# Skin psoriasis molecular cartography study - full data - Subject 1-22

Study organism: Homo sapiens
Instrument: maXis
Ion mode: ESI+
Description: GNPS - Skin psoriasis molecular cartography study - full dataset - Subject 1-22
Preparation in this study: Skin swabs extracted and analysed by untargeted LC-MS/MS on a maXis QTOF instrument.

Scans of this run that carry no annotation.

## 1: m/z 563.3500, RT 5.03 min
563.351 999
379.211 729
561.345 661
279.164 601
351.180 556
223.143 511
163.072 481
327.195 481
458.206 466
341.179 458
483.259 458
319.151 451
442.061 451
383.167 443
530.234 443
529.303 436
203.136 428
301.182 428
324.375 428
527.364 428
215.756 421
560.289 413
149.102 406
268.327 406
275.163 406
365.240 406
367.290 406
345.167 390

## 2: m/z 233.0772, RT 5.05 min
233.081 999
214.095 496
209.090 488
125.041 458
219.216 359
216.101 305
224.230 153
224.832 153
133.066 107
189.088 53

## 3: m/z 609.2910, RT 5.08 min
609.288 999
224.102 687
423.211 679
121.067 655
323.152 583
125.992 567
209.081 567
237.152 559
607.371 536
273.083 527
476.275 527
590.264 527
360.220 503
541.366 503
231.093 488
195.064 480
435.113 480
439.236 471
342.248 464
125.094 456
140.061 456
266.159 448
593.204 448
607.299 448
181.118 440
227.134 440
391.252 440
543.199 440

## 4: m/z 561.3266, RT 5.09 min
245.143 999
561.320 806
213.112 619
175.095 613
189.115 613
355.208 573
374.226 566
157.086 519
171.101 506
336.145 506
388.239 493
143.131 486
313.191 480
387.236 480
277.138 473
543.316 473
347.272 466
441.317 453
404.112 446
213.154 440
278.188 440
295.219 440
107.084 433
525.297 420
129.090 413
190.117 413
243.057 413
435.299 406

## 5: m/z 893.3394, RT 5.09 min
177.055 999
117.035 618
585.246 584
309.141 576
145.033 550
327.159 533
189.094 525
613.216 525
227.058 517
673.202 517
203.096 508
277.162 508
318.168 508
201.054 500
281.127 491
891.503 491
349.193 483
317.282 474
356.115 474
563.271 474
163.074 466
225.046 466
431.244 466
713.382 466
379.188 457
622.124 457
247.059 449
268.070 449

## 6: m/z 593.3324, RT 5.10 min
389.190 999
201.124 814
558.389 782
593.334 782
125.101 749
277.142 727
562.008 727
155.106 673
252.162 662
295.154 641
491.311 641
111.080 630
150.102 630
591.319 630
573.317 608
187.108 597
229.120 597
272.246 597
363.149 597
539.336 597
191.102 586
277.019 586
375.211 586
479.251 586
163.069 576
227.169 576
371.122 576
197.137 565

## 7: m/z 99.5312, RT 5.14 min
90.526 999
88.023 914
99.528 513

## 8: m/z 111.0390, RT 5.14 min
88.021 999
108.003 577
111.038 528
79.015 457
99.011 436
87.006 422
105.024 352

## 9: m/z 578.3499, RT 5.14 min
578.346 999
543.315 942
557.356 887
576.318 719
364.233 709
544.353 672
381.250 653
563.427 653
220.055 625
421.243 625
479.542 625
352.310 606
374.234 597
171.100 588
297.169 579
575.324 579
222.136 569
536.846 569
541.319 569
315.184 560
155.115 551
232.133 551
561.221 551
261.166 541
309.239 541
329.068 522
541.005 522
575.281 522

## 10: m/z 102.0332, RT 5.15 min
88.024 999
99.531 566
90.527 439
97.028 301
97.167 211
98.847 193
97.405 144

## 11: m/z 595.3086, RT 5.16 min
595.309 999
593.328 268
435.230 155
265.151 153
269.037 144
227.121 134
249.141 132
214.098 130
500.755 130
209.082 127
353.228 127
304.197 125
573.546 125
175.116 123
307.197 123
282.111 121
339.195 121
307.173 119
323.257 119
333.206 119
337.104 119
184.102 117
222.136 117
560.608 117
130.070 115
294.198 115
142.063 113
393.185 111

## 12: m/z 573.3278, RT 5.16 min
555.309 999
187.089 445
101.063 426
249.131 414
556.312 407
194.766 401
97.064 388
169.123 388
213.113 388
123.078 375
227.169 375
280.195 375
385.228 375
438.149 375
227.123 369
554.347 369
151.076 363
289.136 363
225.154 356
233.084 356
493.260 356
511.263 350
533.939 350
268.203 344
261.188 337
534.270 337
109.107 331
414.237 331

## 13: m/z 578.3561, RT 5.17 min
575.322 999
578.362 659
575.379 643
397.224 568
389.233 553
548.488 522
578.354 522
223.097 515
559.357 507
232.129 500
354.166 484
267.162 477
366.140 477
406.237 469
153.088 462
385.227 462
133.098 431
359.205 431
440.787 416
112.908 409
227.120 401
561.401 401
334.172 394
399.211 394
199.158 386
319.332 386
353.206 386
386.224 386

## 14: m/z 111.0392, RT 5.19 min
99.011 999
100.032 908
87.005 856
88.013 856
97.031 818
108.015 804
79.017 779
96.005 661
88.023 610
87.123 519
88.020 493

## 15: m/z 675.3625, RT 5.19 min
487.249 999
639.341 869
157.086 514
487.287 514
176.154 473
469.238 431
227.061 408
673.312 408
171.100 402
366.209 390
470.241 390
517.263 384
213.037 378
175.082 367
123.044 360
136.073 360
148.121 360
235.105 360
377.251 355
459.359 355
675.358 349
600.269 343
636.425 343
221.094 337
502.232 337
488.240 331
513.282 331
595.374 331

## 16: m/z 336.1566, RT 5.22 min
223.094 999
133.105 920
234.070 841
295.133 828
309.165 788
136.052 762
121.098 749
179.109 749
239.023 749
240.972 736
218.134 723
323.159 723
123.083 710
213.092 710
124.111 696
315.136 696
314.138 683
336.153 683
130.020 657
211.153 618
227.049 618
321.314 591
167.113 526
263.074 512
277.224 500
111.116 460
214.138 394
209.155 381

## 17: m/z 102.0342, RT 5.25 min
88.022 999
79.021 823
97.032 628
89.022 425
97.123 209
97.052 101

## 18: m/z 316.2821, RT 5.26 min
279.235 999
98.930 666
256.251 657
244.074 638
216.127 583
207.102 555
229.148 555
124.115 546
305.187 546
105.034 537
149.059 537
266.056 528
298.272 518
111.124 472
125.099 463
133.105 453
166.081 453
235.200 444
126.083 435
196.137 435
280.273 416
234.213 398
263.229 398
298.198 398
257.070 389
109.097 379
273.135 342
299.174 333

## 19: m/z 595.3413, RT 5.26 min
595.346 999
593.348 756
126.099 625
173.104 607
183.112 607
167.072 598
129.072 579
337.195 570
503.410 570
562.323 570
325.181 560
365.126 560
479.138 560
593.302 560
266.140 551
407.231 532
437.213 532
345.193 523
353.000 523
463.198 523
211.095 514
547.144 514
259.142 504
377.174 504
409.219 504
523.295 495
227.109 486
263.197 486

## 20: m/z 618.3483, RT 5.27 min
413.214 999
227.127 979
584.311 915
583.306 804
601.308 765
397.213 668
279.128 441
234.079 428
297.172 415
415.226 415
350.112 409
582.354 409
253.145 389
275.163 389
143.103 383
267.166 383
485.319 383
616.359 383
209.084 376
275.136 376
329.129 376
571.321 376
191.141 370
301.171 370
396.206 363
567.355 357
598.335 357
171.068 350

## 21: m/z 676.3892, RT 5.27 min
227.123 999
639.265 654
397.240 436
158.097 430
623.373 388
137.061 361
203.791 361
643.292 356
209.130 345
210.079 345
350.748 340
366.144 335
217.143 330
251.144 330
499.306 330
639.435 324
177.100 319
435.258 313
455.309 313
125.101 308
193.119 308
544.385 308
621.402 308
637.359 308
171.102 298
325.256 298
95.084 292
140.075 292

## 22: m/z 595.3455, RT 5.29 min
595.348 999
125.095 461
539.320 429
228.129 399
388.240 390
171.102 375
558.335 372
98.105 367
557.333 358
387.241 337
409.223 254
575.349 254
227.128 245
370.231 236
540.325 234
414.245 230
369.228 225
282.135 222
534.813 219
416.227 204
285.188 192
456.199 192
295.187 186
350.208 186
295.207 183
538.239 183
391.209 180
588.429 180

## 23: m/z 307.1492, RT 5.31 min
307.151 999
217.069 827
245.068 679
209.061 631
211.098 631
199.132 622
222.092 598
151.112 524
235.102 483
228.098 475
130.077 467
291.243 434
97.099 418
255.081 410
274.889 401
220.073 393
301.099 393
305.141 377
263.086 360
290.189 360
152.965 352
227.043 344
264.075 328
267.159 328
133.066 303
189.112 295
262.182 295
238.074 287

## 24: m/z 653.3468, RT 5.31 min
189.112 999
140.119 803
215.064 803
245.097 794
246.216 754
143.110 735
412.301 735
619.301 735
323.144 705
651.387 705
194.112 686
382.268 686
175.119 656
451.241 617
465.292 617
123.123 607
199.099 607
431.174 607
468.110 607
637.374 607
313.184 588
650.341 588
211.132 578
145.100 558
273.109 549
483.215 549
357.162 539
448.260 529

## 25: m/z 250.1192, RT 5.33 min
81.069 999
229.120 528
169.058 509
113.120 451
116.131 400
155.017 361
167.918 361
210.111 354
85.068 342
215.149 329
106.061 309
183.035 303
202.049 303
210.056 264
191.185 174

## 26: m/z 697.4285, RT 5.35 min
697.434 999
620.538 710
695.359 657
357.049 596
275.160 587
459.177 579
113.056 561
332.227 561
410.282 543
141.091 526
207.033 526
609.343 526
255.174 517
325.013 517
487.287 508
379.246 500
437.190 500
454.219 500
455.189 500
451.207 491
145.105 482
315.196 482
415.262 482
449.300 482
123.084 473
181.085 473
309.197 464
337.176 464

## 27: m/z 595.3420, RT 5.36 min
593.322 999
595.341 727
196.142 506
204.163 506
239.155 461
378.238 455
235.135 449
280.148 449
189.112 430
383.252 430
557.173 430
457.398 424
330.226 386
278.215 373
385.680 373
221.121 367
268.132 354
377.186 354
87.043 341
255.158 341
333.765 341
161.090 335
119.104 329
407.243 322
209.081 316
293.183 316
351.132 316
432.669 316

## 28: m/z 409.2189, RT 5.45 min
409.222 999
407.241 862
355.218 500
249.050 465
99.078 438
89.056 431
285.090 431
366.194 417
196.125 376
349.022 376
157.146 370
187.786 370
373.299 363
389.300 356
360.661 349
112.118 329
119.020 329
369.270 329
279.207 322
227.133 315
183.108 308
209.075 308
322.220 301
375.215 301
407.283 301
372.214 287
224.129 280
371.133 280

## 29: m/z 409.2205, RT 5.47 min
409.218 999
340.283 502
91.053 401
161.133 401
268.194 383
191.108 371
297.245 365
115.107 353
169.128 341
95.086 335
209.118 335
137.100 329
193.141 323
202.958 323
214.168 317
225.184 311
276.054 311
299.263 311
332.213 311
125.099 305
377.278 305
277.142 299
345.825 287
247.040 281
324.139 281
183.103 275
309.134 269
357.207 269

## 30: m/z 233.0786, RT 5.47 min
233.079 999
217.107 423
200.054 389
178.059 381
171.070 375
225.076 340
190.962 312
215.135 312
205.121 291
197.114 229
220.923 97

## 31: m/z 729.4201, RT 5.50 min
177.055 999
729.411 609
318.314 329
492.171 280
691.418 269
150.021 265
593.867 242
184.070 231
727.431 231
123.042 227
294.175 220
301.158 220
290.219 216
335.100 216
355.204 216
141.088 212
181.119 208
214.998 208
346.180 208
611.730 208
95.086 204
369.267 204
598.269 204
664.354 204
693.411 204
662.439 201
281.197 197
403.273 197

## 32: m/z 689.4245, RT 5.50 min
687.432 999
409.224 725
406.141 681
311.172 637
445.256 628
109.099 619
269.148 619
315.182 592
620.311 557
98.068 548
463.275 548
375.169 530
653.297 521
250.911 513
412.823 504
138.096 495
503.334 495
149.992 486
209.161 486
257.153 486
303.190 486
360.223 486
379.202 486
495.320 486
637.349 486
663.898 486
223.097 477
461.262 477

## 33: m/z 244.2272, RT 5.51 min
244.229 999
204.106 523
109.099 455
193.034 455
154.081 435
229.208 435
208.085 421
127.112 394
141.094 380
183.100 380
227.202 374
227.223 374
149.131 353
190.164 353
197.191 347
203.077 333
99.078 313
229.099 306
224.933 285
98.103 279
198.194 279
198.987 251
226.217 251
197.045 224
208.992 143

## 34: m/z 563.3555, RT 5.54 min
563.353 999
537.828 699
153.058 689
521.513 679
561.303 679
509.301 650
125.096 621
185.134 621
283.177 621
270.902 611
150.097 601
243.147 592
209.155 582
211.098 582
267.211 582
81.067 572
459.287 553
547.260 553
173.117 543
259.152 543
301.206 543
329.190 534
361.178 534
197.121 524
209.112 524
119.091 514
395.238 514
543.315 514

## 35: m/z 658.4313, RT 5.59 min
344.316 999
308.294 691
345.318 306
309.297 163
326.308 148
290.286 101
278.288 97
292.819 97
309.368 96
337.104 95
491.734 95
279.154 94
111.038 92
449.254 90
295.147 87
288.269 85
344.141 85
227.128 84
213.151 82
242.261 82
168.145 81
225.151 81
307.298 81
452.276 81
303.170 80
614.305 80
501.254 79
638.906 79

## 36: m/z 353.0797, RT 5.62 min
125.099 999
149.059 949
305.121 949
213.147 899
216.118 882
335.224 799
95.086 716
307.180 666
291.189 599
191.141 583
99.078 549
177.090 500
149.153 100
348.232 100

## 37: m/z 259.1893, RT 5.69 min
241.179 999
99.083 884
203.094 812
225.037 572
156.108 552
126.097 541
176.971 500
96.870 489
121.104 479
199.144 468
189.115 437
240.171 416
205.013 406
259.187 323
223.136 270
185.099 208
197.210 208

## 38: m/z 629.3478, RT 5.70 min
189.112 999
227.126 960
613.353 867
441.253 859
611.354 782
415.233 681
231.150 674
627.411 658
626.878 643
567.338 573
253.143 565
627.378 542
287.186 534
513.770 527
121.100 519
213.098 511
210.154 503
245.147 503
333.250 503
245.075 472
430.262 472
211.127 465
111.082 457
411.208 457
161.095 449
159.118 441
284.202 441
499.199 441

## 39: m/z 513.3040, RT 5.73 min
511.330 999
245.150 749
99.082 669
435.527 669
250.184 660
421.156 660
259.174 633
114.116 624
336.207 616
161.098 598
260.094 571
146.030 553
283.121 526
227.130 518
397.279 518
229.072 508
395.210 508
255.024 490
123.044 482
151.070 473
135.006 464
197.132 464
280.245 464
295.195 464
467.263 464
119.087 455
193.125 455
443.240 446

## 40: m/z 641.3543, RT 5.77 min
453.255 999
227.126 971
397.228 770
415.227 603
398.220 597
623.353 597
625.465 562
125.099 506
223.133 506
603.312 500
209.153 451
524.320 451
393.142 437
639.336 437
163.116 423
225.172 416
523.349 416
161.133 395
306.073 395
239.170 389
399.222 389
416.247 389
522.290 389
552.729 381
315.242 375
453.990 375
193.122 368
440.328 368

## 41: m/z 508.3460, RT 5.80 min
399.238 999
123.077 636
223.100 531
428.700 489
146.079 475
351.191 468
190.109 454
291.209 447
321.931 447
454.396 447
269.194 426
455.236 426
211.135 398
211.207 398
377.236 398
427.216 398
127.112 391
349.194 391
251.166 384
321.168 384
374.222 384
187.141 377
505.316 377
202.165 363
451.342 363
508.348 363
461.283 356
97.099 349

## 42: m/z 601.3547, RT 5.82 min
583.353 999
213.109 887
601.354 724
413.260 631
349.840 506
195.147 468
442.140 450
219.101 437
191.179 431
243.112 431
245.147 425
396.258 425
177.055 418
568.400 412
599.495 406
285.158 400
245.189 393
365.217 387
118.087 381
125.098 375
301.185 375
241.148 368
187.133 362
397.225 362
556.137 362
581.352 356
385.224 350
528.286 350

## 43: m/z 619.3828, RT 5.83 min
413.257 999
397.231 918
599.442 734
595.132 714
414.227 683
336.947 673
355.166 663
213.110 642
335.675 612
449.275 602
362.218 591
364.241 591
557.286 591
171.099 581
79.056 571
268.913 571
331.072 571
439.748 571
193.152 561
245.141 561
367.134 551
135.050 540
201.149 540
251.109 540
175.114 530
349.130 530
351.709 530
365.262 530

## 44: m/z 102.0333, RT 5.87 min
88.024 999
79.017 485
97.031 470

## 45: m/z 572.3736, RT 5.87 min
313.274 999
572.377 655
193.122 647
105.073 583
356.220 527
79.050 512
355.256 496
365.228 488
563.658 488
299.205 480
485.328 480
518.268 480
521.373 480
301.168 471
382.221 471
401.156 471
235.993 464
153.085 456
237.146 456
167.102 440
570.299 440
227.166 424
243.134 424
257.165 424
377.185 424
508.754 424
127.117 416
399.239 416

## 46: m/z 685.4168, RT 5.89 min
683.371 999
333.206 833
375.269 566
127.079 558
214.095 533
235.172 500
511.341 500
683.450 500
353.227 491
379.242 491
573.884 491
153.090 483
431.310 483
301.841 475
135.094 466
169.128 466
209.132 466
497.406 466
261.130 450
351.217 450
363.251 450
227.055 442
297.189 442
309.191 442
335.220 442
381.254 442
441.234 442
651.404 442

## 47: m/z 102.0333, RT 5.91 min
88.023 999
97.030 767
79.019 542

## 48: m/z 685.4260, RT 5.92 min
685.431 999
683.375 784
212.246 356
121.104 351
633.266 351
221.234 346
217.145 317
263.129 317
108.090 312
633.431 302
476.348 297
143.107 292
369.264 292
231.132 288
472.287 288
561.127 283
568.270 283
477.273 278
211.130 273
245.134 273
417.298 273
682.492 273
567.327 268
307.121 263
537.312 263
167.144 258
263.152 258
611.416 258

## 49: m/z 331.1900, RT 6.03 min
149.058 999
331.192 620
150.070 493
233.187 481
85.099 355
81.067 349
251.156 343
208.127 337
300.679 337
277.218 325
289.160 313
169.118 289
237.228 271
295.219 253
211.167 241
289.184 223
245.085 217
315.119 211
313.237 199
294.215 150
172.143 144

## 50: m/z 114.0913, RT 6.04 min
114.092 999
111.535 333

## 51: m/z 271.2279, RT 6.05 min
271.230 999
217.198 347
97.103 338
93.071 301
109.103 287
83.088 282
143.069 282
235.202 282
177.021 264
95.083 259
143.136 259
255.193 254
219.001 245
113.096 236
253.205 227
151.107 222
253.174 222
83.019 217
210.901 217
178.168 199
179.140 199
255.126 190
169.139 180
207.214 176
254.041 166
254.225 166
180.073 162
133.101 157
